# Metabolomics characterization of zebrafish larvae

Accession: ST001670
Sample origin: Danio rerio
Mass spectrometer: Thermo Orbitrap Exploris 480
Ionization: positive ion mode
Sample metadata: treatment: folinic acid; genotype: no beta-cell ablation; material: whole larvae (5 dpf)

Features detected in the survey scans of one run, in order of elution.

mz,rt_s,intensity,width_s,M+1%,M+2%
797.747,550,1.1e5,5,-,-
858.751,550,9.9e4,4,-,-
618.806,550,9.9e4,8,-,-
264.928,550,9.7e4,18,-,-
201.089,550,9.3e4,4,-,-
841.761,550,8.9e4,7,-,-
308.859,550,8.5e4,6,-,-
237.925,550,7.8e4,7,-,-
760.772,550,7.4e4,8,-,-
91.421,550,7.4e4,5,-,-
780.245,550,6.9e4,4,-,-
81.988,550,6.4e4,5,-,-
728.800,551,6.7e5,8,-,-
616.808,551,6.5e5,8,-,-
600.793,551,5.4e5,10,23,25
826.777,551,5.2e5,7,-,-
315.879,551,5.0e5,8,-,-
502.815,551,4.3e5,8,-,-
708.828,551,3.2e5,4,-,-
689.772,551,2.5e5,10,46,-
697.776,551,2.3e5,9,-,-
404.838,551,2.2e5,10,-,-
713.787,551,2.2e5,9,-,-
305.870,551,2.0e5,4,-,-
170.096,551,1.8e5,6,-,-
611.809,551,1.7e5,7,-,-
413.856,551,1.7e5,9,-,-
334.919,551,1.7e5,10,-,-
787.751,551,1.7e5,9,-,-
317.877,551,1.6e5,9,-,-
792.779,551,1.5e5,7,-,-
125.918,551,1.5e5,10,-,-
334.866,551,1.4e5,9,-,-
788.750,551,1.4e5,5,-,-
221.897,551,1.4e5,8,-,-
511.833,551,1.3e5,9,-,-
586.812,551,1.3e5,12,-,-
513.878,551,1.2e5,13,-,-
737.765,551,1.2e5,10,-,-
744.770,551,1.1e5,9,-,-
